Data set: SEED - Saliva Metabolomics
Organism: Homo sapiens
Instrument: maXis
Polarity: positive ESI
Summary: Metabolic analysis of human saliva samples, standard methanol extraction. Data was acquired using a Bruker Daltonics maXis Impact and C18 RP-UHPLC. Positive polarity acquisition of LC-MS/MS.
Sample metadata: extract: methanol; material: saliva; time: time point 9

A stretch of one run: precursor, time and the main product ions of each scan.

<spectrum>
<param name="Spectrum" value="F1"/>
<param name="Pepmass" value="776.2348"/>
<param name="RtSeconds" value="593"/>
<data>
<peak mz="184.074" intensity="10000"/>
<peak mz="355.071" intensity="6143"/>
<peak mz="299.063" intensity="2732"/>
<peak mz="356.073" intensity="2358"/>
<peak mz="359.029" intensity="1951"/>
<peak mz="223.064" intensity="1912"/>
<peak mz="371.103" intensity="1815"/>
<peak mz="285.011" intensity="1515"/>
<peak mz="429.090" intensity="1455"/>
<peak mz="281.052" intensity="1381"/>
<peak mz="357.068" intensity="1128"/>
<peak mz="389.307" intensity="1062"/>
<peak mz="341.020" intensity="900"/>
<peak mz="225.044" intensity="742"/>
</data>
</spectrum>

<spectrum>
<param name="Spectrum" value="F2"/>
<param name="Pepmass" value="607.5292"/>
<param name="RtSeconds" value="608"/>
<data>
<peak mz="607.528" intensity="10000"/>
<peak mz="605.492" intensity="2010"/>
<peak mz="283.268" intensity="559"/>
<peak mz="604.542" intensity="510"/>
<peak mz="604.457" intensity="395"/>
<peak mz="311.300" intensity="365"/>
<peak mz="284.270" intensity="233"/>
<peak mz="266.286" intensity="228"/>
<peak mz="255.234" intensity="218"/>
<peak mz="558.510" intensity="199"/>
</data>
</spectrum>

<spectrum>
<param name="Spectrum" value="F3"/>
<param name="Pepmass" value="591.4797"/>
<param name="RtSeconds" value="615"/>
<data>
<peak mz="591.480" intensity="10000"/>
<peak mz="588.545" intensity="6675"/>
<peak mz="310.312" intensity="6006"/>
<peak mz="308.295" intensity="2947"/>
<peak mz="589.543" intensity="1924"/>
<peak mz="328.322" intensity="1675"/>
<peak mz="311.316" intensity="1209"/>
<peak mz="309.302" intensity="854"/>
<peak mz="326.305" intensity="820"/>
<peak mz="327.309" intensity="512"/>
<peak mz="282.281" intensity="466"/>
<peak mz="268.303" intensity="458"/>
<peak mz="589.416" intensity="452"/>
<peak mz="336.326" intensity="419"/>
</data>
</spectrum>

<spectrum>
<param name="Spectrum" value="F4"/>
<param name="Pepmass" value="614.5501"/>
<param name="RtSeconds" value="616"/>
<data>
<peak mz="614.550" intensity="10000"/>
<peak mz="284.268" intensity="1366"/>
<peak mz="283.265" intensity="551"/>
<peak mz="611.578" intensity="393"/>
<peak mz="123.043" intensity="289"/>
<peak mz="209.080" intensity="269"/>
<peak mz="612.591" intensity="265"/>
<peak mz="312.296" intensity="258"/>
<peak mz="310.308" intensity="246"/>
<peak mz="256.244" intensity="238"/>
<peak mz="611.518" intensity="231"/>
<peak mz="255.235" intensity="219"/>
<peak mz="611.398" intensity="205"/>
<peak mz="179.101" intensity="200"/>
</data>
</spectrum>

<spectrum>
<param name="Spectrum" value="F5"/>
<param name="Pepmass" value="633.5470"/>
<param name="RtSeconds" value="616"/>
<data>
<peak mz="633.545" intensity="10000"/>
<peak mz="630.589" intensity="846"/>
<peak mz="631.526" intensity="559"/>
<peak mz="617.544" intensity="556"/>
<peak mz="266.284" intensity="531"/>
<peak mz="223.067" intensity="377"/>
<peak mz="587.530" intensity="346"/>
<peak mz="618.556" intensity="287"/>
<peak mz="283.266" intensity="281"/>
<peak mz="268.300" intensity="278"/>
<peak mz="535.461" intensity="250"/>
<peak mz="251.260" intensity="241"/>
<peak mz="153.054" intensity="238"/>
<peak mz="631.440" intensity="238"/>
</data>
</spectrum>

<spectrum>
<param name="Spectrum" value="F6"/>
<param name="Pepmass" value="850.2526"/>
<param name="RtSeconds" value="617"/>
<data>
<peak mz="355.071" intensity="10000"/>
<peak mz="371.102" intensity="3538"/>
<peak mz="356.072" intensity="3494"/>
<peak mz="299.063" intensity="2874"/>
<peak mz="223.064" intensity="2625"/>
<peak mz="359.030" intensity="2457"/>
<peak mz="429.090" intensity="2192"/>
<peak mz="357.070" intensity="1738"/>
<peak mz="285.011" intensity="1581"/>
<peak mz="281.052" intensity="1543"/>
<peak mz="372.103" intensity="1378"/>
<peak mz="341.018" intensity="1299"/>
<peak mz="430.091" intensity="964"/>
<peak mz="445.121" intensity="933"/>
</data>
</spectrum>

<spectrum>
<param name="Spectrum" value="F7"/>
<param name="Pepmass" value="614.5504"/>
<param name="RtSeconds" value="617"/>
<data>
<peak mz="614.549" intensity="10000"/>
<peak mz="284.267" intensity="1609"/>
<peak mz="283.262" intensity="1270"/>
<peak mz="611.585" intensity="531"/>
<peak mz="311.294" intensity="415"/>
<peak mz="611.545" intensity="398"/>
<peak mz="312.299" intensity="354"/>
<peak mz="308.303" intensity="340"/>
<peak mz="163.149" intensity="334"/>
<peak mz="137.059" intensity="323"/>
<peak mz="310.316" intensity="320"/>
<peak mz="195.099" intensity="316"/>
<peak mz="255.233" intensity="310"/>
<peak mz="264.268" intensity="296"/>
</data>
</spectrum>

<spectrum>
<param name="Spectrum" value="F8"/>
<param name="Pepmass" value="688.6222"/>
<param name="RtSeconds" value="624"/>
<data>
<peak mz="688.623" intensity="10000"/>
<peak mz="184.074" intensity="1366"/>
<peak mz="685.438" intensity="531"/>
<peak mz="647.360" intensity="486"/>
<peak mz="686.443" intensity="374"/>
<peak mz="549.526" intensity="350"/>
<peak mz="648.369" intensity="281"/>
<peak mz="549.494" intensity="231"/>
<peak mz="575.503" intensity="228"/>
<peak mz="550.520" intensity="211"/>
<peak mz="686.597" intensity="207"/>
<peak mz="685.584" intensity="195"/>
<peak mz="264.274" intensity="191"/>
<peak mz="282.281" intensity="142"/>
</data>
</spectrum>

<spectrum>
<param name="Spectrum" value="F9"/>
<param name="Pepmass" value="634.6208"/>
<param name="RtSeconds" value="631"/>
<data>
<peak mz="250.254" intensity="10000"/>
<peak mz="236.236" intensity="2656"/>
<peak mz="264.269" intensity="2610"/>
<peak mz="268.300" intensity="2379"/>
<peak mz="251.259" intensity="1897"/>
<peak mz="268.264" intensity="1814"/>
<peak mz="631.577" intensity="1464"/>
<peak mz="238.254" intensity="1370"/>
<peak mz="616.602" intensity="1239"/>
<peak mz="618.657" intensity="958"/>
<peak mz="632.548" intensity="942"/>
<peak mz="585.530" intensity="856"/>
<peak mz="586.538" intensity="629"/>
<peak mz="265.274" intensity="565"/>
</data>
</spectrum>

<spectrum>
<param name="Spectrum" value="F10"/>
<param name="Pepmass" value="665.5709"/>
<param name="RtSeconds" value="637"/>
<data>
<peak mz="665.572" intensity="10000"/>
<peak mz="262.255" intensity="1113"/>
<peak mz="264.267" intensity="573"/>
<peak mz="549.491" intensity="399"/>
<peak mz="663.477" intensity="382"/>
<peak mz="280.266" intensity="366"/>
<peak mz="311.296" intensity="328"/>
<peak mz="571.475" intensity="320"/>
<peak mz="250.255" intensity="266"/>
<peak mz="136.063" intensity="254"/>
<peak mz="109.103" intensity="244"/>
<peak mz="263.254" intensity="242"/>
<peak mz="648.636" intensity="221"/>
<peak mz="649.639" intensity="177"/>
</data>
</spectrum>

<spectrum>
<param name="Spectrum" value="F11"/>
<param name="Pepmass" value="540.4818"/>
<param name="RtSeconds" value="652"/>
<data>
<peak mz="540.482" intensity="10000"/>
<peak mz="282.280" intensity="4377"/>
<peak mz="283.284" intensity="2048"/>
<peak mz="256.266" intensity="1819"/>
<peak mz="137.056" intensity="988"/>
<peak mz="279.120" intensity="818"/>
<peak mz="302.254" intensity="812"/>
<peak mz="309.168" intensity="766"/>
<peak mz="311.292" intensity="766"/>
<peak mz="538.526" intensity="720"/>
<peak mz="309.280" intensity="700"/>
<peak mz="537.581" intensity="700"/>
<peak mz="181.082" intensity="681"/>
<peak mz="481.279" intensity="654"/>
</data>
</spectrum>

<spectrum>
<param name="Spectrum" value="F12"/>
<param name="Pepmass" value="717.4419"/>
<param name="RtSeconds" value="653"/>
<data>
<peak mz="717.447" intensity="10000"/>
<peak mz="184.075" intensity="7393"/>
<peak mz="575.502" intensity="6343"/>
<peak mz="623.502" intensity="4399"/>
<peak mz="576.510" intensity="4233"/>
<peak mz="461.202" intensity="3945"/>
<peak mz="120.966" intensity="3352"/>
<peak mz="601.515" intensity="2676"/>
<peak mz="167.980" intensity="2386"/>
<peak mz="142.949" intensity="2358"/>
<peak mz="195.005" intensity="2358"/>
<peak mz="715.630" intensity="2096"/>
<peak mz="282.282" intensity="1835"/>
<peak mz="624.502" intensity="1738"/>
</data>
</spectrum>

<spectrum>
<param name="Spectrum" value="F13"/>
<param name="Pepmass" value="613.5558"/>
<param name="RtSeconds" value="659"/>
<data>
<peak mz="613.556" intensity="10000"/>
<peak mz="283.264" intensity="3145"/>
<peak mz="611.343" intensity="1245"/>
<peak mz="610.346" intensity="1100"/>
<peak mz="610.579" intensity="1058"/>
<peak mz="611.538" intensity="1014"/>
<peak mz="297.278" intensity="964"/>
<peak mz="312.332" intensity="720"/>
<peak mz="355.064" intensity="705"/>
<peak mz="298.317" intensity="676"/>
<peak mz="85.103" intensity="576"/>
<peak mz="311.294" intensity="554"/>
<peak mz="611.299" intensity="547"/>
</data>
</spectrum>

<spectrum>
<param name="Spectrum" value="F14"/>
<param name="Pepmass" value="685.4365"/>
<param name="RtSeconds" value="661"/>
<data>
<peak mz="685.437" intensity="10000"/>
</data>
</spectrum>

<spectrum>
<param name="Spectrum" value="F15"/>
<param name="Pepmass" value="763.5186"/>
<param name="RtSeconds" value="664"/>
<data>
<peak mz="101.071" intensity="10000"/>
<peak mz="164.009" intensity="3628"/>
<peak mz="723.490" intensity="1478"/>
<peak mz="625.526" intensity="1277"/>
<peak mz="198.977" intensity="1055"/>
<peak mz="702.651" intensity="1029"/>
<peak mz="120.965" intensity="970"/>
<peak mz="102.077" intensity="964"/>
<peak mz="603.541" intensity="951"/>
<peak mz="216.983" intensity="938"/>
<peak mz="623.497" intensity="749"/>
<peak mz="626.521" intensity="743"/>
<peak mz="575.504" intensity="736"/>
<peak mz="627.533" intensity="651"/>
</data>
</spectrum>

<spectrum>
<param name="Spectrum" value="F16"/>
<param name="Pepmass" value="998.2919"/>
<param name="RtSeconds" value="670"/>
<data>
<peak mz="355.069" intensity="10000"/>
<peak mz="371.102" intensity="5625"/>
<peak mz="429.090" intensity="5322"/>
<peak mz="359.029" intensity="3909"/>
<peak mz="299.065" intensity="3621"/>
<peak mz="356.072" intensity="2791"/>
<peak mz="372.100" intensity="2235"/>
<peak mz="223.061" intensity="1877"/>
<peak mz="430.089" intensity="1862"/>
<peak mz="445.120" intensity="1862"/>
<peak mz="281.054" intensity="1818"/>
<peak mz="357.071" intensity="1711"/>
<peak mz="300.063" intensity="1530"/>
<peak mz="431.091" intensity="1503"/>
</data>
</spectrum>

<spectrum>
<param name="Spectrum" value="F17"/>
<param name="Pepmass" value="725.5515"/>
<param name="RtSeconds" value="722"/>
<data>
<peak mz="542.492" intensity="10000"/>
<peak mz="666.482" intensity="7393"/>
<peak mz="685.437" intensity="4753"/>
<peak mz="164.009" intensity="4150"/>
<peak mz="725.556" intensity="4114"/>
<peak mz="667.493" intensity="4048"/>
<peak mz="543.491" intensity="3032"/>
<peak mz="146.983" intensity="2615"/>
<peak mz="722.502" intensity="2292"/>
<peak mz="120.965" intensity="2137"/>
<peak mz="669.445" intensity="1869"/>
<peak mz="723.486" intensity="1594"/>
<peak mz="549.492" intensity="1499"/>
<peak mz="625.512" intensity="1349"/>
</data>
</spectrum>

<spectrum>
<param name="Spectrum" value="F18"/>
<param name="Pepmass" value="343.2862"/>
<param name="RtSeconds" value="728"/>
<data>
<peak mz="184.073" intensity="10000"/>
<peak mz="264.269" intensity="6792"/>
<peak mz="125.000" intensity="1266"/>
<peak mz="265.272" intensity="1202"/>
<peak mz="185.079" intensity="401"/>
<peak mz="86.095" intensity="300"/>
<peak mz="266.276" intensity="278"/>
<peak mz="143.011" intensity="223"/>
<peak mz="341.197" intensity="216"/>
<peak mz="96.081" intensity="201"/>
</data>
</spectrum>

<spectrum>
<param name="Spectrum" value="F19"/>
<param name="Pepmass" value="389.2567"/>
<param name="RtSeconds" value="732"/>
<data>
<peak mz="184.074" intensity="10000"/>
<peak mz="362.261" intensity="1874"/>
<peak mz="264.267" intensity="1503"/>
<peak mz="180.958" intensity="1259"/>
<peak mz="198.967" intensity="931"/>
<peak mz="371.267" intensity="931"/>
<peak mz="240.029" intensity="801"/>
<peak mz="86.096" intensity="779"/>
<peak mz="90.977" intensity="676"/>
<peak mz="182.017" intensity="670"/>
<peak mz="124.998" intensity="616"/>
<peak mz="185.075" intensity="539"/>
<peak mz="371.772" intensity="512"/>
<peak mz="241.971" intensity="501"/>
</data>
</spectrum>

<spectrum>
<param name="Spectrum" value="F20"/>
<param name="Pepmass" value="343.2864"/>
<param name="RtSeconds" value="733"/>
<data>
<peak mz="184.073" intensity="10000"/>
<peak mz="264.269" intensity="6147"/>
<peak mz="125.000" intensity="2209"/>
<peak mz="265.273" intensity="1359"/>
<peak mz="86.097" intensity="827"/>
<peak mz="185.077" intensity="704"/>
<peak mz="82.065" intensity="283"/>
<peak mz="256.258" intensity="247"/>
<peak mz="98.984" intensity="238"/>
<peak mz="166.064" intensity="236"/>
</data>
</spectrum>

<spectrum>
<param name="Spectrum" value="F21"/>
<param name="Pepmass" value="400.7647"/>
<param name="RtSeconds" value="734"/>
<data>
<peak mz="184.074" intensity="10000"/>
<peak mz="256.004" intensity="2335"/>
<peak mz="264.269" intensity="1176"/>
<peak mz="86.097" intensity="944"/>
<peak mz="125.000" intensity="931"/>
<peak mz="237.993" intensity="809"/>
<peak mz="185.077" intensity="640"/>
<peak mz="258.004" intensity="520"/>
<peak mz="274.012" intensity="452"/>
<peak mz="214.941" intensity="416"/>
<peak mz="293.151" intensity="384"/>
<peak mz="104.107" intensity="380"/>
<peak mz="196.930" intensity="375"/>
<peak mz="255.006" intensity="349"/>
</data>
</spectrum>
